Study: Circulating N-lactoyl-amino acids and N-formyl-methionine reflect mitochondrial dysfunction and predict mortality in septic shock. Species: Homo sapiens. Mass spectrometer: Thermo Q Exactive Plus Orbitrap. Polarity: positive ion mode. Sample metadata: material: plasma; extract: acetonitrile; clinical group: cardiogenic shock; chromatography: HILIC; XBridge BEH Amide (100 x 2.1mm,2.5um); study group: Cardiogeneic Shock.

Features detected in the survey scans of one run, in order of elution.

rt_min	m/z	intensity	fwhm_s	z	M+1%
11.75	360.858	3.2e4	132	-	-
11.77	262.907	1.4e5	183	-	-
11.80	119.082	3.4e4	298	-	-
11.82	114.066	1.8e5	5	-	-
11.95	114.066	1.9e5	7	-	-
11.99	142.948	6.6e5	16	-	-
11.99	116.071	4.2e5	141	-	-
12.06	114.066	2.0e5	12	-	-
12.23	114.066	1.9e5	12	-	-
12.32	156.077	4.3e5	114	-	-
12.43	188.176	4.9e4	52	-	-
12.49	114.066	1.8e5	8	-	-
12.67	114.066	1.8e5	25	-	-
12.71	215.016	4.4e5	165	-	-
13.08	114.066	1.7e5	7	-	-
13.08	168.096	8.1e4	394	-	-
13.08	106.068	6.8e4	143	-	-
13.13	288.196	5.3e4	115	-	-
13.13	209.073	4.1e4	98	-	-
13.32	210.061	6.0e4	92	-	-
13.32	103.050	5.0e4	212	-	-
13.34	214.090	2.8e5	118	-	-
13.34	198.944	2.7e5	122	-	-
13.34	176.962	2.6e5	130	-	-
13.34	135.080	2.2e5	156	1	13
13.34	119.086	2.0e5	161	-	-
13.34	114.066	1.9e5	18	-	-
13.34	180.087	1.3e5	171	-	-
13.34	219.048	1.1e5	200	-	-
13.34	203.053	1.1e5	97	-	-
13.34	214.015	5.7e4	187	-	-
13.37	145.050	4.2e4	96	-	-
13.39	346.020	6.9e4	285	-	-
13.43	118.050	8.8e4	135	-	-
13.43	132.075	5.2e4	111	-	-
13.43	88.039	5.1e4	121	-	-
13.43	254.939	4.9e4	187	-	-
13.43	85.028	4.5e4	111	-	-
13.43	137.133	4.4e4	108	-	-
13.52	230.990	6.3e4	132	-	-
13.54	168.998	1.0e5	64	-	-
13.54	276.921	8.5e4	190	-	-
13.54	144.066	8.3e4	339	-	-
13.56	114.066	1.9e5	12	-	-
13.63	124.039	7.0e4	232	-	-
13.69	74.060	1.9e5	433	-	-
13.69	175.985	4.4e4	70	-	-
13.72	114.066	1.8e5	26	-	-
13.74	210.988	8.2e4	75	-	-
13.74	108.044	5.4e4	160	-	-
13.74	81.070	3.9e4	119	-	-
13.78	76.039	3.8e4	121	-	-
13.83	188.092	4.9e4	385	-	-
13.85	332.953	3.3e4	58	-	-
13.87	224.965	1.2e5	71	-	-
13.87	126.055	1.2e5	175	-	-
13.87	136.076	5.8e4	193	-	-
13.87	256.973	5.0e4	64	-	-
13.87	261.088	4.1e4	97	-	-
13.87	121.032	3.5e4	79	-	-
13.89	290.906	9.6e4	72	-	-
13.89	157.975	4.7e4	84	-	-
13.94	209.990	1.0e5	75	-	-
13.94	199.001	5.4e4	165	-	-
13.96	161.024	5.4e5	67	-	-
13.96	254.975	3.8e5	76	-	-
13.96	316.979	7.1e4	110	-	-
13.96	279.030	4.0e4	102	-	-
14.04	286.968	5.0e4	92	-	-
14.04	131.070	3.3e4	77	-	-
14.07	96.995	6.6e4	73	-	-
14.07	122.060	4.9e4	111	-	-
14.07	220.991	4.7e4	55	-	-
14.07	129.055	3.4e4	80	-	-
14.09	240.000	1.4e5	73	1	19
14.09	274.932	1.4e5	74	-	-
14.09	501.199	6.6e4	121	1	28
14.09	113.060	4.5e4	85	-	-
14.09	165.055	4.2e4	10	-	-
14.09	317.942	4.1e4	38	-	-
14.09	572.236	3.6e4	107	-	-
14.09	235.061	3.5e4	121	-	-
14.11	84.044	3.9e5	190	-	-
14.11	318.939	1.9e5	30	1	19
14.11	88.058	1.2e5	126	-	-
14.11	317.172	1.1e5	8	1	18
14.11	333.146	4.6e4	9	-	-
14.11	215.093	3.5e4	107	-	-
14.13	199.009	1.9e5	63	-	-
14.13	295.191	1.5e5	7	-	-
14.13	313.983	1.4e5	38	1	18
14.13	174.973	1.2e5	62	-	-
14.13	240.998	1.2e5	59	-	-
14.13	143.070	4.6e4	77	-	-
14.13	99.044	4.3e4	118	-	-
14.13	216.036	4.0e4	62	-	-
14.15	229.050	6.7e5	22	1	6
14.15	231.066	5.4e5	30	1	6
14.15	189.058	3.8e5	16	1	7
14.15	191.073	3.6e5	46	1	8
